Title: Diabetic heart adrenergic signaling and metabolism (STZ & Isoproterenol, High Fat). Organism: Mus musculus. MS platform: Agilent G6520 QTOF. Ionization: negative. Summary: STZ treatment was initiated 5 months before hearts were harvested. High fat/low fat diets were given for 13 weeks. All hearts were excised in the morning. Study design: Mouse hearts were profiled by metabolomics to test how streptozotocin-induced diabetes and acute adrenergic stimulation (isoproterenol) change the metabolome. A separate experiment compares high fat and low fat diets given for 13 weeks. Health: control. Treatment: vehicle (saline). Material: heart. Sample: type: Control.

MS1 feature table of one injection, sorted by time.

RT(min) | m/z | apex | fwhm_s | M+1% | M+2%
18.54 | 345.092 | 1.2e3 | 9 | - | -
18.56 | 310.890 | 1.6e3 | 24 | - | -
18.56 | 447.258 | 1.1e3 | 173 | - | -
18.59 | 245.095 | 1.4e3 | 5 | - | -
18.59 | 189.049 | 1.2e3 | 10 | - | -
18.61 | 366.872 | 1.0e3 | 24 | - | -
18.61 | 309.089 | 1.0e3 | 13 | - | -
18.66 | 188.047 | 3.3e3 | 8 | - | -
18.66 | 233.064 | 1.5e3 | 11 | - | -
18.66 | 134.887 | 8.9e2 | 44 | - | -
18.68 | 218.057 | 3.5e3 | 9 | - | -
18.68 | 71.010 | 2.7e3 | 12 | - | -
18.68 | 189.054 | 1.3e3 | 10 | - | -
18.69 | 282.239 | 9.8e2 | 43 | - | -
18.69 | 205.062 | 9.7e2 | 10 | - | -
18.69 | 322.033 | 8.5e2 | 9 | - | -
18.69 | 219.065 | 8.3e2 | 6 | - | -
18.71 | 261.045 | 2.6e3 | 7 | - | -
18.73 | 114.997 | 4.4e3 | 13 | - | -
18.73 | 156.022 | 2.3e3 | 8 | - | -
18.74 | 693.949 | 8.3e2 | 243 | - | -
18.76 | 112.037 | 2.1e3 | 7 | - | -
18.76 | 196.013 | 8.4e2 | 8 | - | -
18.78 | 88.036 | 2.6e3 | 8 | - | -
18.78 | 629.110 | 2.5e3 | 10 | 24 | -
18.78 | 207.059 | 1.8e3 | 37 | - | -
18.78 | 156.936 | 1.1e3 | 21 | - | -
18.79 | 114.013 | 2.8e3 | 10 | - | -
18.79 | 463.249 | 8.9e2 | 9 | - | -
18.81 | 233.054 | 9.1e2 | 9 | - | -
18.83 | 628.035 | 2.6e3 | 9 | - | -
18.83 | 644.009 | 1.3e3 | 10 | - | -
18.83 | 200.047 | 1.2e3 | 9 | - | -
18.84 | 194.898 | 1.1e3 | 6 | - | -
18.86 | 161.038 | 1.5e3 | 10 | - | -
18.87 | 126.049 | 3.7e3 | 7 | - | -
18.87 | 250.993 | 2.1e3 | 6 | - | -
18.87 | 145.044 | 2.0e3 | 9 | - | -
18.87 | 226.008 | 1.0e3 | 10 | - | -
18.87 | 241.978 | 8.7e2 | 9 | - | -
18.89 | 328.969 | 2.0e3 | 6 | - | -
18.89 | 449.274 | 1.1e3 | 78 | - | -
18.89 | 152.977 | 1.0e3 | 6 | - | -
18.91 | 103.034 | 1.8e3 | 8 | - | -
18.91 | 217.097 | 1.1e3 | 13 | - | -
18.91 | 959.944 | 9.4e2 | 33 | - | -
18.92 | 173.073 | 3.2e3 | 8 | - | -
18.92 | 211.049 | 1.3e3 | 5 | - | -
18.92 | 536.050 | 1.2e3 | 8 | - | -
18.94 | 300.036 | 3.3e3 | 10 | - | -
18.94 | 390.237 | 8.5e2 | 23 | - | -
18.96 | 316.954 | 8.5e2 | 18 | - | -
18.97 | 117.011 | 3.4e3 | 9 | - | -
18.97 | 235.981 | 2.6e3 | 16 | - | -
18.97 | 565.028 | 2.4e3 | 12 | 29 | -
18.99 | 138.981 | 1.5e3 | 10 | - | -
18.99 | 74.019 | 1.4e3 | 14 | - | -
18.99 | 125.090 | 1.2e3 | 8 | - | -
18.99 | 238.979 | 1.1e3 | 19 | - | -
18.99 | 201.103 | 9.7e2 | 9 | - | -
19.01 | 308.979 | 2.9e3 | 9 | - | -
19.01 | 349.008 | 2.7e3 | 7 | - | -
19.01 | 159.003 | 2.0e3 | 10 | - | -
19.01 | 157.003 | 1.6e3 | 11 | - | -
19.01 | 136.022 | 1.1e3 | 13 | - | -
19.01 | 72.988 | 1.1e3 | 10 | - | -
19.01 | 170.959 | 9.3e2 | 10 | - | -
19.02 | 154.985 | 2.4e3 | 9 | - | -
19.02 | 240.990 | 1.6e3 | 14 | - | -
19.02 | 318.966 | 1.1e3 | 12 | - | -
19.02 | 386.955 | 9.6e2 | 9 | - | -
19.04 | 313.955 | 2.0e3 | 14 | - | -
19.04 | 278.025 | 1.8e3 | 7 | - | -
19.04 | 392.927 | 1.3e3 | 17 | 28 | -
19.04 | 215.117 | 9.8e2 | 10 | - | -
19.07 | 280.224 | 1.1e3 | 90 | - | -
19.09 | 237.979 | 1.4e3 | 14 | - | -
19.09 | 174.958 | 1.0e3 | 4 | - | -
19.11 | 503.259 | 8.8e2 | 25 | - | -
19.19 | 598.014 | 2.2e3 | 10 | 22 | 20
19.19 | 395.073 | 1.2e3 | 12 | - | -
19.19 | 463.250 | 9.4e2 | 37 | 33 | -
19.19 | 568.042 | 9.2e2 | 9 | - | -
19.21 | 214.903 | 1.1e3 | 12 | - | -
19.21 | 568.048 | 9.9e2 | 9 | - | -
19.22 | 338.053 | 3.8e3 | 8 | 19 | -
19.22 | 481.086 | 2.1e3 | 11 | 33 | -
19.22 | 261.027 | 2.0e3 | 8 | - | -
19.22 | 275.080 | 1.4e3 | 8 | - | -
19.22 | 146.036 | 1.0e3 | 9 | - | -
19.22 | 287.901 | 9.5e2 | 10 | - | -
19.24 | 481.091 | 2.3e3 | 6 | 31 | -
19.24 | 273.025 | 1.1e3 | 8 | - | -
19.26 | 354.045 | 9.8e2 | 11 | - | -
19.27 | 618.063 | 1.0e3 | 12 | - | -
19.27 | 112.045 | 9.5e2 | 38 | - | -
19.29 | 286.954 | 4.0e3 | 20 | - | -
19.29 | 480.994 | 2.4e3 | 7 | - | -
19.29 | 489.021 | 1.2e3 | 15 | - | -
19.29 | 496.969 | 9.9e2 | 9 | - | -
